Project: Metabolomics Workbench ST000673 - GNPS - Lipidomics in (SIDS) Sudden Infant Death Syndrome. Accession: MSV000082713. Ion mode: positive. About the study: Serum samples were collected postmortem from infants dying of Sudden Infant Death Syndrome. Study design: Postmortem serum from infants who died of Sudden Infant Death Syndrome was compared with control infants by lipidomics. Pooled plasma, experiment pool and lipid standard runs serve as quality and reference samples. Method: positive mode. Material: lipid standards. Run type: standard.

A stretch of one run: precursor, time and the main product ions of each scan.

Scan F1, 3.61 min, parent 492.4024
100.1125 = 3 / 101.1103 = 3 / 102.1279 = 100 / 251.0453 = 8 / 307.1089 = 12 / 363.1716 = 34 / 419.2325 = 19 / 433.2725 = 5 / 475.2970 = 47 / 492.4004 = 55

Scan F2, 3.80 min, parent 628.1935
207.0316 = 6 / 223.0630 = 25 / 241.0722 = 3 / 266.9984 = 19 / 281.0513 = 19 / 297.0830 = 8 / 341.0182 = 18 / 355.0692 = 87 / 371.1004 = 100 / 429.0883 = 16 / 445.1194 = 28 / 593.1548 = 7 / 611.1703 = 5 / 628.1927 = 72

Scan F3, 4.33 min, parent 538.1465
207.0316 = 42 / 223.0630 = 100 / 281.0507 = 84 / 297.0822 = 14 / 299.0620 = 17 / 503.1058 = 8 / 521.1174 = 44 / 538.1434 = 46

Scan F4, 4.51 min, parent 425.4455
88.0769 = 17 / 88.1131 = 100 / 240.1532 = 3 / 425.4424 = 28

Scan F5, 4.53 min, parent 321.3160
55.0589 = 2 / 69.0683 = 4 / 79.0581 = 1 / 81.0712 = 3 / 83.0889 = 5 / 84.0758 = 1 / 88.1186 = 2 / 98.9813 = 4 / 109.0996 = 3 / 121.1096 = 1 / 163.1475 = 4 / 180.1120 = 3 / 195.1266 = 3 / 200.9782 = 3 / 219.1118 = 3 / 220.1084 = 2 / 238.1092 = 3 / 238.1529 = 12 / 303.2424 = 5 / 303.3026 = 9 / 304.1820 = 2 / 321.3139 = 100

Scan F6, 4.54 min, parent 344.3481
98.9840 = 8 / 174.9916 = 5 / 215.0277 = 5 / 233.0394 = 5 / 250.9985 = 7 / 251.0468 = 3 / 327.0080 = 13 / 327.0779 = 71 / 327.2003 = 5 / 344.3498 = 100

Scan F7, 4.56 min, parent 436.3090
57.0721 = 4 / 71.0868 = 7 / 85.1022 = 8 / 98.9749 = 3 / 127.1470 = 7 / 149.0236 = 70 / 167.0329 = 13 / 271.9867 = 5 / 275.1605 = 14 / 279.1576 = 9 / 293.1742 = 7 / 353.2094 = 4 / 374.2586 = 3 / 374.2791 = 5 / 376.2896 = 65 / 391.2816 = 64 / 394.3010 = 4 / 395.0146 = 3 / 419.2243 = 6 / 419.3140 = 100

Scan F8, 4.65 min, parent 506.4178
88.0768 = 4 / 88.1133 = 80 / 116.1428 = 6 / 471.2228 = 3 / 489.3126 = 7 / 506.4189 = 100

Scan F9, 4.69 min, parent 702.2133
207.0312 = 3 / 223.0631 = 12 / 266.9987 = 9 / 281.0505 = 15 / 297.0822 = 9 / 315.0933 = 3 / 341.0168 = 23 / 355.0695 = 54 / 371.1004 = 53 / 429.0879 = 37 / 445.1183 = 39 / 503.1067 = 2 / 519.1380 = 3 / 667.1750 = 11 / 685.1855 = 2 / 702.2112 = 100

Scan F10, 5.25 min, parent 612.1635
207.0315 = 14 / 223.0631 = 28 / 266.9977 = 5 / 281.0506 = 100 / 297.0820 = 61 / 299.0595 = 8 / 355.0697 = 89 / 371.1013 = 6 / 373.0781 = 8 / 595.1364 = 27 / 612.1631 = 86

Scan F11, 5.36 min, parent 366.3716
88.1132 = 38 / 121.0998 = 3 / 181.0593 = 3 / 195.1738 = 2 / 201.0452 = 7 / 223.1069 = 5 / 279.0930 = 73 / 282.1752 = 4 / 283.1751 = 4 / 307.2002 = 4 / 324.2000 = 3 / 331.2002 = 3 / 331.2581 = 9 / 331.3305 = 7 / 349.2189 = 4 / 349.2697 = 6 / 349.2904 = 9 / 349.3434 = 11 / 366.3715 = 100

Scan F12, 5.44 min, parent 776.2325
207.0310 = 2 / 223.0630 = 6 / 266.9982 = 6 / 281.0497 = 18 / 297.0818 = 6 / 341.0172 = 15 / 355.0695 = 40 / 371.1008 = 41 / 389.1110 = 3 / 415.0353 = 3 / 429.0864 = 23 / 445.1183 = 24 / 503.1061 = 16 / 519.1380 = 6 / 741.1926 = 17 / 776.2290 = 100

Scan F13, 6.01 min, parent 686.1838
207.0308 = 4 / 223.0630 = 10 / 266.9981 = 11 / 281.0495 = 21 / 297.0814 = 9 / 341.0165 = 4 / 355.0695 = 84 / 371.0998 = 69 / 373.0776 = 4 / 429.0871 = 11 / 669.1505 = 4 / 686.1799 = 100

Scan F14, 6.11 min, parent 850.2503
221.0836 = 2 / 223.0625 = 4 / 266.9981 = 5 / 281.0502 = 11 / 297.0819 = 4 / 341.0170 = 11 / 355.0694 = 43 / 371.1005 = 34 / 415.0369 = 2 / 429.0879 = 17 / 445.1192 = 21 / 503.1042 = 7 / 519.1374 = 4 / 577.1242 = 3 / 815.2118 = 17 / 850.2485 = 100

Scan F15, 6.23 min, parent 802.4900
445.2022 = 19 / 532.2360 = 28 / 579.5341 = 4 / 715.4590 = 57 / 802.4931 = 100

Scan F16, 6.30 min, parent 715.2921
155.0122 = 12 / 670.8450 = 100

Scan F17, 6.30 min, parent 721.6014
125.0008 = 1 / 127.0048 = 1 / 184.0738 = 16 / 185.0750 = 10 / 186.0766 = 11 / 187.0790 = 3 / 188.0832 = 1 / 665.5148 = 1 / 703.6063 = 1 / 719.5906 = 3 / 721.6015 = 100

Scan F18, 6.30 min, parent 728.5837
184.0728 = 40 / 556.5091 = 24 / 680.4982 = 38 / 681.4971 = 5 / 717.5897 = 100 / 718.5912 = 23 / 728.5758 = 20

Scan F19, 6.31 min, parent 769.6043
579.5355 = 13 / 580.5366 = 100 / 752.5520 = 9

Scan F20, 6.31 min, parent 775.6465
184.0737 = 25 / 717.5900 = 100 / 775.6420 = 16

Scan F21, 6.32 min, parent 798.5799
149.0240 = 25 / 167.0341 = 11 / 261.1468 = 6 / 262.0574 = 13 / 264.0479 = 18 / 279.1625 = 6 / 391.2835 = 72 / 593.5205 = 7 / 681.4865 = 7 / 739.5831 = 8 / 740.5630 = 5 / 740.5861 = 5 / 763.6092 = 12 / 781.5995 = 5 / 798.5714 = 100

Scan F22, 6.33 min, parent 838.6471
88.1135 = 5 / 327.2889 = 1 / 579.5129 = 1 / 579.5336 = 5 / 579.5532 = 3 / 580.5286 = 4 / 681.4883 = 3 / 718.5895 = 1 / 736.5547 = 1 / 737.0508 = 4 / 737.5499 = 1 / 740.5682 = 22 / 755.5330 = 5 / 756.5226 = 3 / 756.5518 = 2 / 786.5456 = 2 / 838.6436 = 100

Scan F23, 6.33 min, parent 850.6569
355.0657 = 5 / 579.5298 = 11 / 719.5963 = 3 / 739.5675 = 4 / 739.5855 = 4 / 789.4841 = 7 / 790.4976 = 100 / 850.6511 = 52

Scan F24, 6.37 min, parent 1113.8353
184.0730 = 12 / 680.4894 = 9 / 717.5878 = 41 / 718.5932 = 34 / 719.5946 = 13 / 720.5920 = 8 / 723.5927 = 11 / 739.5685 = 100 / 740.5774 = 26 / 741.5715 = 14 / 1093.0254 = 3 / 1113.8422 = 72

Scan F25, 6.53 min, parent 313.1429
91.0542 = 62 / 149.0218 = 100 / 205.0857 = 23 / 234.8956 = 3 / 239.0704 = 5 / 271.9310 = 7 / 296.2051 = 8 / 313.1411 = 41

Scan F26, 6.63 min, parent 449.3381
59.0635 = 40 / 389.2037 = 1 / 449.3448 = 100

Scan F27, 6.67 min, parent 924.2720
207.0314 = 1 / 221.0844 = 1 / 223.0630 = 2 / 266.9986 = 3 / 281.0497 = 7 / 297.0828 = 2 / 341.0169 = 9 / 355.0694 = 29 / 371.1009 = 28 / 415.0350 = 1 / 429.0878 = 24 / 445.1191 = 18 / 503.1060 = 4 / 519.1389 = 4 / 577.1234 = 1 / 651.1426 = 1 / 889.2285 = 15 / 924.2659 = 100

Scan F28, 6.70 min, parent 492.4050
88.1191 = 4 / 100.1165 = 6 / 101.1059 = 6 / 101.1128 = 3 / 102.1278 = 100 / 149.0274 = 5 / 251.0482 = 8 / 307.1067 = 14 / 363.1724 = 28 / 419.2354 = 18 / 475.2988 = 31 / 475.3791 = 9 / 492.4052 = 80

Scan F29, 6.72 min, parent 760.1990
207.0324 = 2 / 223.0652 = 5 / 266.9987 = 3 / 281.0493 = 9 / 297.0831 = 3 / 341.0160 = 3 / 355.0707 = 35 / 371.1025 = 41 / 429.0871 = 8 / 445.1219 = 3 / 760.1989 = 100

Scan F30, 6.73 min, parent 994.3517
88.1131 = 28 / 914.0144 = 2 / 934.3415 = 4 / 934.3738 = 7 / 934.5226 = 11 / 950.4769 = 9 / 959.2855 = 29 / 994.3491 = 100

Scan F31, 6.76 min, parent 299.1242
57.0725 = 4 / 59.0625 = 3 / 88.1152 = 4 / 96.9517 = 15 / 114.0579 = 3 / 130.9382 = 91 / 153.0104 = 7 / 156.1056 = 4 / 187.0002 = 100 / 198.1095 = 4 / 212.1373 = 4 / 243.0611 = 41 / 263.2406 = 6 / 264.1677 = 3 / 281.1427 = 7 / 281.2432 = 4 / 282.1588 = 7 / 299.1237 = 83

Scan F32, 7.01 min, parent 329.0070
88.1134 = 5 / 98.9846 = 82 / 102.1268 = 3 / 174.9910 = 41 / 176.9875 = 19 / 183.0735 = 7 / 197.0839 = 3 / 246.9964 = 5 / 247.0097 = 3 / 250.9987 = 25 / 252.9976 = 36 / 269.1921 = 8 / 270.1443 = 5 / 271.1152 = 3 / 292.8654 = 7 / 311.1942 = 3 / 312.1759 = 3 / 329.0048 = 100

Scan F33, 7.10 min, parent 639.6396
88.1133 = 48 / 264.2682 = 16 / 282.2781 = 2 / 516.5126 = 4 / 534.5239 = 48 / 552.5331 = 18 / 639.6373 = 100

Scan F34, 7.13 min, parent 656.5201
309.0486 = 4 / 535.5272 = 11 / 553.5383 = 5 / 574.5159 = 100 / 591.3754 = 6 / 656.5165 = 23

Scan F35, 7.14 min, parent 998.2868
221.0836 = 2 / 223.0633 = 2 / 266.9984 = 3 / 281.0509 = 9 / 297.0811 = 2 / 341.0177 = 9 / 355.0701 = 26 / 371.1012 = 31 / 415.0381 = 2 / 429.0884 = 23 / 445.1203 = 21 / 503.1081 = 12 / 519.1390 = 4 / 725.1640 = 1 / 741.1948 = 1 / 947.2196 = 1 / 963.2508 = 18 / 998.2852 = 100

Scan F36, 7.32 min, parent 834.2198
223.0641 = 3 / 267.0007 = 4 / 281.0503 = 6 / 297.0824 = 3 / 341.0187 = 5 / 355.0698 = 24 / 371.1007 = 26 / 400.9849 = 1 / 429.0909 = 10 / 445.1206 = 10 / 447.0968 = 2 / 479.1878 = 1 / 579.5351 = 1 / 580.5246 = 1 / 580.5502 = 1 / 731.4298 = 2 / 731.4588 = 1 / 774.4485 = 2 / 774.4835 = 7 / 834.2202 = 100

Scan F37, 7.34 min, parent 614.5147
55.0564 = 1 / 83.0846 = 1 / 100.1122 = 24 / 103.0428 = 1 / 133.0874 = 2 / 177.1034 = 1 / 239.1588 = 1 / 252.9860 = 2 / 266.9991 = 3 / 281.0138 = 6 / 295.0292 = 1 / 309.0437 = 3 / 429.2112 = 1 / 429.2323 = 10 / 563.3387 = 8 / 579.3620 = 3 / 579.3873 = 4 / 597.3754 = 2 / 597.4073 = 2 / 597.4427 = 2 / 597.5549 = 1 / 614.5153 = 100

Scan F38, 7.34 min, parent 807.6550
579.5325 = 100 / 720.5510 = 63 / 807.6567 = 62

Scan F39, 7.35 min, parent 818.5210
445.2021 = 4 / 715.4582 = 16 / 758.4994 = 100 / 818.5172 = 42

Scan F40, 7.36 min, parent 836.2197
116.1418 = 3 / 223.0648 = 2 / 267.0059 = 2 / 281.0507 = 3 / 355.0732 = 7 / 356.0733 = 6 / 357.0654 = 11 / 371.1006 = 11 / 372.1046 = 4 / 373.0987 = 8 / 430.0878 = 2 / 446.1167 = 3 / 447.1283 = 5 / 579.5339 = 10 / 716.4619 = 7 / 720.5364 = 3 / 721.5616 = 3 / 733.4375 = 4 / 774.4731 = 2 / 776.4822 = 7 / 778.6116 = 4 / 836.2140 = 100

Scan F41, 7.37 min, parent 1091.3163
579.5314 = 62 / 580.5326 = 10 / 601.5148 = 4 / 699.4910 = 7 / 720.5541 = 54 / 721.5468 = 7 / 742.5354 = 100 / 743.5200 = 8 / 1091.3096 = 33

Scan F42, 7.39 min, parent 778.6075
59.0634 = 1 / 579.5342 = 43 / 720.5533 = 28 / 743.6215 = 5 / 778.6052 = 100

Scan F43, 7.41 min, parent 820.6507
184.0728 = 13 / 762.6002 = 100 / 820.6534 = 24

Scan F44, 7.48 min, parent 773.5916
184.0732 = 16 / 579.5370 = 3 / 601.5164 = 7 / 725.5085 = 13 / 762.6010 = 100 / 763.6061 = 12 / 773.5908 = 17

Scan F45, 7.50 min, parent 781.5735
492.2692 = 1 / 492.3443 = 20 / 493.3564 = 1 / 511.3194 = 1 / 579.5373 = 4 / 595.2198 = 1 / 646.4489 = 7 / 646.9377 = 1 / 654.2644 = 1 / 654.2992 = 1 / 741.4730 = 2 / 762.5938 = 2 / 781.5720 = 100

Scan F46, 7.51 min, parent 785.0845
146.9817 = 14 / 455.2556 = 3 / 579.5350 = 19 / 580.5359 = 15 / 601.5142 = 42 / 602.5199 = 40 / 725.5082 = 66 / 726.5122 = 89 / 785.0825 = 100

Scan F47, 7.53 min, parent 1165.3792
601.5153 = 4 / 725.5086 = 10 / 784.5812 = 100 / 785.5854 = 18 / 1165.3756 = 71

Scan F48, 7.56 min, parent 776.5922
445.2032 = 2 / 579.5309 = 10 / 585.5365 = 3 / 591.3591 = 5 / 601.5185 = 4 / 607.3976 = 4 / 663.4523 = 8 / 709.5252 = 3 / 716.4670 = 18 / 725.5093 = 10 / 768.6078 = 59 / 769.6099 = 6 / 776.5886 = 100

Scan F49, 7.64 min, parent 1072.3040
223.0629 = 1 / 267.0011 = 2 / 281.0515 = 4 / 297.0821 = 1 / 341.0147 = 4 / 355.0698 = 15 / 371.1016 = 15 / 415.0434 = 1 / 429.0901 = 10 / 445.1178 = 8 / 503.1035 = 5 / 519.1404 = 3 / 784.5703 = 2 / 784.5891 = 1 / 785.5861 = 1 / 815.2014 = 1 / 1012.4672 = 1 / 1021.2054 = 1 / 1037.2754 = 9 / 1072.3086 = 100

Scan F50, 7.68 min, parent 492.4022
101.1086 = 7 / 102.1286 = 100 / 149.0245 = 4 / 251.0488 = 4 / 307.1125 = 9 / 363.1711 = 22 / 419.2359 = 12 / 475.2959 = 29 / 492.4021 = 67

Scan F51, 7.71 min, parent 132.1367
55.0302 = 3 / 58.0673 = 15 / 72.0820 = 5 / 86.0976 = 92 / 90.0933 = 8 / 100.1157 = 4 / 114.1245 = 5 / 115.0894 = 8 / 115.1372 = 3 / 132.1391 = 100

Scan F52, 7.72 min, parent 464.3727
74.0978 = 71 / 88.1155 = 3 / 171.1401 = 3 / 343.0183 = 3 / 447.1450 = 14 / 464.3702 = 100

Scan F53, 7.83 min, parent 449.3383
59.0631 = 41 / 350.3367 = 3 / 432.3272 = 3 / 449.3398 = 100

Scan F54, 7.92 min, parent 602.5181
88.1136 = 100 / 133.0857 = 6 / 134.0902 = 6 / 385.3208 = 5 / 417.2486 = 4 / 417.2650 = 4 / 515.3323 = 4 / 525.2212 = 4 / 549.4940 = 4 / 555.2626 = 4

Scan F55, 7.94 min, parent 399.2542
57.0738 = 1 / 59.0661 = 2 / 88.1120 = 4 / 101.0938 = 2 / 143.0068 = 2 / 167.0811 = 1 / 173.0934 = 2 / 175.1133 = 1 / 185.1329 = 2 / 199.0726 = 16 / 225.0827 = 2 / 256.9676 = 4 / 294.9117 = 1 / 299.1608 = 20 / 338.9134 = 1 / 338.9484 = 2 / 338.9684 = 9 / 381.2941 = 1 / 381.3118 = 10 / 382.2959 = 10 / 382.3565 = 2 / 399.2505 = 100

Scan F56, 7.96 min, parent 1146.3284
221.0837 = 1 / 223.0631 = 1 / 266.9987 = 1 / 281.0508 = 4 / 295.1037 = 1 / 297.0802 = 1 / 341.0174 = 4 / 355.0695 = 15 / 371.1008 = 14 / 415.0348 = 1 / 429.0882 = 13 / 445.1191 = 11 / 503.1060 = 5 / 519.1382 = 2 / 577.1248 = 1 / 651.1431 = 1 / 741.1909 = 1 / 873.2007 = 1 / 889.2318 = 1 / 1095.2528 = 1 / 1111.2881 = 13 / 1146.3234 = 100

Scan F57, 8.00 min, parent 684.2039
147.0653 = 1 / 207.0311 = 2 / 221.0834 = 5 / 266.9981 = 2 / 281.0506 = 3 / 295.1024 = 1 / 341.0174 = 18 / 355.0695 = 11 / 400.9866 = 2 / 429.0875 = 27 / 489.0558 = 1 / 684.2017 = 100

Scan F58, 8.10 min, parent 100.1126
53.0424 = 3 / 55.0579 = 86 / 58.0682 = 3 / 83.0875 = 83 / 100.1138 = 100

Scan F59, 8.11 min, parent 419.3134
59.0733 = 3 / 71.0888 = 13 / 85.1022 = 5 / 88.1115 = 2 / 89.1139 = 2 / 107.0505 = 7 / 121.0232 = 2 / 127.1504 = 8 / 149.0245 = 51 / 149.0388 = 8 / 149.0604 = 5 / 167.0302 = 3 / 239.1253 = 2 / 275.1645 = 18 / 293.1734 = 13 / 340.9539 = 8 / 383.3331 = 2 / 384.3223 = 2 / 419.3157 = 100

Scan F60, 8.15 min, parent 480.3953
88.1139 = 73 / 89.1167 = 29 / 281.0547 = 4 / 372.9732 = 5 / 418.8582 = 4 / 420.2632 = 4 / 445.3666 = 27 / 480.3913 = 100

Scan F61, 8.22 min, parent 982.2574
207.0297 = 1 / 223.0634 = 1 / 267.0012 = 1 / 281.0514 = 4 / 297.0826 = 2 / 341.0163 = 5 / 355.0714 = 14 / 371.1016 = 17 / 415.0435 = 1 / 429.0884 = 8 / 445.1207 = 12 / 503.0986 = 1 / 503.1115 = 1 / 519.1377 = 2 / 595.1254 = 1 / 982.2590 = 100

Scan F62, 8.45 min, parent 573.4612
59.0638 = 17 / 181.1223 = 1 / 182.1708 = 2 / 307.1618 = 1 / 356.2878 = 1 / 372.2448 = 3 / 384.3174 = 1 / 453.1716 = 1 / 486.3156 = 1 / 513.2342 = 1 / 556.4438 = 2 / 556.5171 = 2 / 573.4609 = 100

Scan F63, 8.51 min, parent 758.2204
147.0645 = 2 / 207.0313 = 1 / 221.0831 = 3 / 266.9966 = 1 / 281.0500 = 16 / 295.1019 = 1 / 326.9654 = 1 / 341.0172 = 7 / 355.0693 = 5 / 415.0357 = 5 / 429.0878 = 9 / 503.1065 = 12 / 741.1954 = 1 / 758.2201 = 100
